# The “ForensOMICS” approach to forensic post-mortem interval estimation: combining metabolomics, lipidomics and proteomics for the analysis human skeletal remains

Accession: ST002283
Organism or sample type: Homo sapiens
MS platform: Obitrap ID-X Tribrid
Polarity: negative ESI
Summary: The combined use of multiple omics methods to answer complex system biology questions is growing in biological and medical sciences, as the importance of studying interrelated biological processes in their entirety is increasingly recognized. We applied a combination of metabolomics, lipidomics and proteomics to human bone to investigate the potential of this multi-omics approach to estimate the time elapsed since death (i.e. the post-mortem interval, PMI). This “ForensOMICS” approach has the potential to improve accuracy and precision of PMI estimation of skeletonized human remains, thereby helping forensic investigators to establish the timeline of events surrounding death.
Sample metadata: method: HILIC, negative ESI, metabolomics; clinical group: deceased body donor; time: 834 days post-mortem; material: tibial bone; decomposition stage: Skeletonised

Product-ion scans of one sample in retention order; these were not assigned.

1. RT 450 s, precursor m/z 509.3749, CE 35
74.076 [121] 85.938 [101] 110.926 [109] 146.960 [169] 152.985 [109] 174.955 [876] 304.912 [1000]

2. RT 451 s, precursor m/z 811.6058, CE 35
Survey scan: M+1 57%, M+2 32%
130.087 [47] 168.113 [122] 186.124 [57] 209.777 [46] 214.823 [49] 216.925 [53] 231.041 [51] 313.305 [60] 324.348 [52] 366.372 [61] 402.339 [59] 407.272 [55] 425.275 [108] 435.393 [73] 437.432 [62] 455.318 [63] 518.467 [555] 536.478 [547] 566.490 [210] 621.600 [63] 775.629 [1000] 811.605 [815]

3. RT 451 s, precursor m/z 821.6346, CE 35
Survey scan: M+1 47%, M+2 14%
130.086 [56] 168.113 [61] 186.123 [54] 425.274 [50] 518.466 [387] 536.477 [327] 566.487 [210] 775.628 [1000]

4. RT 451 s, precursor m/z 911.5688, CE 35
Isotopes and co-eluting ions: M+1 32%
94.037 [436] 123.952 [572] 124.942 [580] 294.280 [826] 387.465 [767] 715.578 [1000] 853.992 [967]

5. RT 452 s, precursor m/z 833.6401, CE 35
92.930 [208] 94.123 [230] 103.941 [296] 107.104 [307] 112.844 [267] 120.127 [335] 124.931 [372] 127.838 [300] 148.105 [356] 172.092 [351] 179.029 [408] 230.108 [403] 289.174 [425] 344.707 [393] 613.120 [557] 689.779 [528] 704.394 [412] 714.889 [472] 773.580 [777] 787.447 [1000] 787.642 [643]

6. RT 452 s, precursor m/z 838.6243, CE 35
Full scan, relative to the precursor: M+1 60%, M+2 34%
101.924 [86] 109.846 [86] 110.056 [95] 128.099 [106] 157.198 [137] 168.113 [133] 255.232 [516] 256.235 [283] 352.730 [143] 419.292 [391] 420.294 [362] 424.058 [138] 464.429 [144] 522.521 [169] 527.618 [185] 545.485 [346] 563.495 [452] 577.185 [148] 593.089 [149] 702.565 [241] 802.647 [1000]

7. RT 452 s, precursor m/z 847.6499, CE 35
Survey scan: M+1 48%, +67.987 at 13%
130.087 [47] 168.113 [47] 392.387 [43] 425.273 [60] 544.482 [279] 562.493 [270] 592.503 [156] 801.644 [1000]

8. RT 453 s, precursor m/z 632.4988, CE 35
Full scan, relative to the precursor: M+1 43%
82.108 [50] 113.013 [53] 346.127 [51] 370.421 [56] 426.456 [57] 483.421 [96] 514.970 [54] 586.493 [437] 632.499 [1000]

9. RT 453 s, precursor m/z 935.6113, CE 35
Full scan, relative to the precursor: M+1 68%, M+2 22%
94.934 [111] 98.919 [115] 100.933 [801] 105.120 [138] 110.848 [157] 115.920 [552] 127.093 [199] 131.013 [181] 158.975 [1000] 167.028 [207] 194.015 [241] 390.419 [302] 426.184 [278]

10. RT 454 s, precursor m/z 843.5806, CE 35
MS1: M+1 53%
104.967 [456] 112.985 [676] 158.821 [713] 174.023 [700] 274.741 [819] 413.768 [766] 797.567 [1000]

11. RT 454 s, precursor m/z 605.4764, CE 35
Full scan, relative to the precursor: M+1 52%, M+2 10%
78.885 [146] 95.939 [122] 98.116 [142] 100.933 [1000] 115.920 [507] 119.938 [122] 158.975 [680] 227.982 [115] 245.921 [130] 265.238 [122] 321.104 [126] 349.998 [126] 471.844 [127] 559.473 [167] 605.475 [222]

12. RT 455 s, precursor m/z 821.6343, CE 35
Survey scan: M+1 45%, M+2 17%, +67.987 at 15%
130.086 [47] 186.124 [60] 197.835 [41] 253.761 [42] 345.378 [48] 359.002 [43] 366.372 [50] 425.274 [49] 518.467 [330] 536.478 [377] 547.154 [49] 566.488 [192] 675.378 [53] 775.629 [1000]

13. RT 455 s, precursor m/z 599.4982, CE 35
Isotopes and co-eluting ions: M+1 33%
109.937 [207] 168.106 [199] 191.909 [220] 202.242 [211] 285.185 [201] 315.864 [221] 459.488 [208] 463.272 [1000] 471.693 [231] 553.324 [492]

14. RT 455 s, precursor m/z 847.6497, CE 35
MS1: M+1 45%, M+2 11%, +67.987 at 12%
107.016 [49] 109.078 [45] 119.913 [43] 122.851 [42] 126.031 [44] 136.046 [50] 158.838 [50] 168.113 [118] 273.910 [57] 292.782 [67] 544.482 [452] 562.492 [300] 592.503 [188] 656.090 [64] 801.645 [1000]

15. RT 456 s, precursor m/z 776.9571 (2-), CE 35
140.742 [75] 151.885 [72] 169.141 [79] 173.399 [179] 173.408 [1000] 184.033 [67] 198.684 [76] 249.596 [82] 252.630 [87] 290.087 [251] 313.794 [101] 315.452 [80] 359.074 [78] 385.330 [103] 428.511 [96] 478.746 [90] 555.825 [85] 574.424 [97] 717.581 [152] 776.957 [920] 1240.834 [99]

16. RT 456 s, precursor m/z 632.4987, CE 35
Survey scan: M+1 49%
87.925 [60] 107.019 [63] 124.895 [67] 158.819 [67] 164.838 [62] 214.824 [64] 426.176 [75] 483.419 [79] 554.761 [67] 586.493 [429] 632.499 [1000]

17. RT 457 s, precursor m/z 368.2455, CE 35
93.876 [298] 106.980 [385] 124.843 [279] 125.833 [284] 194.825 [274] 199.044 [599] 224.076 [1000] 254.051 [340] 296.097 [787] 305.975 [310] 324.093 [972]

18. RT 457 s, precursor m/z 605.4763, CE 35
100.933 [1000] 106.977 [120] 115.920 [647] 158.975 [878] 184.815 [99] 332.746 [112]

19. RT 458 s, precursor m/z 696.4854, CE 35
88.007 [422] 100.933 [883] 106.959 [355] 106.983 [367] 115.840 [398] 115.920 [1000] 119.068 [376] 158.974 [952] 254.844 [404] 269.722 [364]

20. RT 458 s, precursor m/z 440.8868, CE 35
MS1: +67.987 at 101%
107.053 [75] 107.057 [74] 146.961 [280] 174.955 [856] 250.865 [64] 304.913 [1000] 314.059 [69] 343.929 [80] 353.077 [77] 418.250 [70] 425.831 [77]

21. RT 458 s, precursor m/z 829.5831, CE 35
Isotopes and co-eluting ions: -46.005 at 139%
90.960 [400] 100.933 [699] 102.014 [427] 107.019 [560] 109.862 [517] 110.848 [518] 131.145 [586] 273.043 [849] 283.327 [778] 459.030 [921] 747.060 [841] 755.823 [881] 767.524 [851] 799.504 [1000]

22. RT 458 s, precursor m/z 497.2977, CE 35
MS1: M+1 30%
106.879 [19] 106.932 [21] 142.149 [17] 239.292 [17] 286.057 [28] 391.234 [25] 497.298 [1000]

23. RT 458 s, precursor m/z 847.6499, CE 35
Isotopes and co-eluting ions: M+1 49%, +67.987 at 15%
134.032 [69] 134.079 [76] 169.952 [97] 425.276 [104] 544.483 [431] 562.492 [333] 644.119 [95] 667.119 [117] 669.079 [138] 734.675 [110] 801.646 [1000]

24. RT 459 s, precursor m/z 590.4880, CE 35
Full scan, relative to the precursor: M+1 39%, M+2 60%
77.049 [857] 192.196 [887] 242.943 [854] 314.316 [854] 554.514 [1000]

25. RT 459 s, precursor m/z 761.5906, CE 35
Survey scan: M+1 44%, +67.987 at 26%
89.900 [259] 91.907 [260] 108.907 [375] 112.985 [416] 123.082 [347] 125.097 [680] 150.183 [449] 186.060 [481] 253.217 [725] 289.925 [523] 293.073 [581] 318.977 [547] 369.153 [616] 538.569 [697] 618.069 [570] 648.755 [650] 730.322 [604] 761.582 [1000]

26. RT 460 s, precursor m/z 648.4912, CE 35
93.022 [160] 109.142 [154] 110.041 [168] 110.975 [400] 158.001 [167] 163.005 [195] 263.882 [175] 480.296 [209] 602.488 [1000] 612.391 [358]

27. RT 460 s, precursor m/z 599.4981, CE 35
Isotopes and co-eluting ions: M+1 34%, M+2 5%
118.143 [173] 143.141 [188] 197.197 [190] 230.898 [188] 343.990 [195] 463.271 [1000] 504.025 [187] 553.319 [356] 557.484 [198]

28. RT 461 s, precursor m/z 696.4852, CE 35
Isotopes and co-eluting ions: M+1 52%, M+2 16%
100.933 [813] 115.920 [622] 158.975 [1000]

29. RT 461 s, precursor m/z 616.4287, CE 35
78.918 [300] 375.237 [121] 462.284 [109] 480.295 [1000] 552.336 [58] 554.312 [101] 570.345 [593]

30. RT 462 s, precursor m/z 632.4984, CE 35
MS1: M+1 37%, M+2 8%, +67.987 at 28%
96.960 [1000] 96.969 [342] 119.096 [114] 160.939 [126] 264.963 [139] 330.053 [137] 341.185 [134] 430.858 [136] 460.057 [146] 564.727 [130]

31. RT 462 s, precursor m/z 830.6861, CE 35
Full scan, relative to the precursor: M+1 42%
90.013 [85] 93.916 [97] 96.091 [94] 102.924 [91] 122.060 [131] 131.864 [126] 139.179 [159] 144.875 [126] 148.969 [133] 221.154 [642] 236.104 [855] 263.113 [166] 281.247 [973] 293.175 [563] 321.996 [186] 394.770 [176] 559.960 [222] 563.034 [215] 770.567 [1000] 786.361 [210]

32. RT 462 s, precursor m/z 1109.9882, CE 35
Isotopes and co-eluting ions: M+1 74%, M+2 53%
104.050 [66] 106.966 [63] 140.906 [79] 161.155 [92] 168.104 [86] 172.146 [87] 173.063 [92] 179.024 [83] 182.149 [91] 182.842 [97] 216.181 [105] 251.766 [122] 280.095 [128] 340.398 [118] 442.449 [124] 572.479 [1000] 592.345 [120] 929.901 [120] 960.372 [125]

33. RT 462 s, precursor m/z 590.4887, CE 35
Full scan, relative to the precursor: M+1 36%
80.912 [124] 103.148 [134] 132.341 [119] 135.406 [128] 137.515 [135] 167.969 [118] 172.736 [139] 173.402 [1000] 173.412 [438] 180.509 [117] 263.939 [147]

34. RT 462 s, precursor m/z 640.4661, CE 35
98.968 [192] 102.956 [1000] 292.708 [226] 453.264 [199] 594.545 [343]

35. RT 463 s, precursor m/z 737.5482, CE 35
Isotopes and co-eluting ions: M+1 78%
99.874 [56] 100.933 [648] 115.920 [249] 124.956 [59] 124.983 [65] 136.030 [65] 158.974 [1000] 163.876 [79] 190.021 [97] 198.966 [73] 215.224 [85] 235.936 [92] 340.998 [92] 391.938 [112] 535.627 [109]

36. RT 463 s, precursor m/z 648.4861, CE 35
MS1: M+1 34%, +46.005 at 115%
110.975 [1000] 195.798 [41] 243.019 [53] 480.293 [87] 602.488 [153] 612.392 [75] 631.419 [43]

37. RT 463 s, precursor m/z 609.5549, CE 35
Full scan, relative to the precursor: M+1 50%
77.038 [903] 90.062 [1000] 137.910 [899] 186.999 [939] 196.906 [871] 251.254 [789] 416.245 [911] 506.819 [946]

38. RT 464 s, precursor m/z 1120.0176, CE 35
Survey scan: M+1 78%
109.012 [42] 177.898 [49] 190.964 [60] 272.015 [59] 280.263 [100] 305.723 [56] 335.855 [59] 455.714 [63] 536.503 [1000] 570.472 [63] 582.510 [83] 658.768 [65] 734.259 [81] 842.278 [67] 998.469 [74] 1114.336 [71]

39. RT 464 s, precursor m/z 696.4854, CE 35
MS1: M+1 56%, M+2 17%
100.933 [905] 115.920 [595] 158.975 [1000]

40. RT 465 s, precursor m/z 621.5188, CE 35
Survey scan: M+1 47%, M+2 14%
82.954 [91] 84.009 [1000] 99.984 [58] 109.005 [66] 142.883 [66] 280.263 [133] 300.074 [69] 310.752 [77] 351.179 [77] 415.438 [65] 536.503 [587]
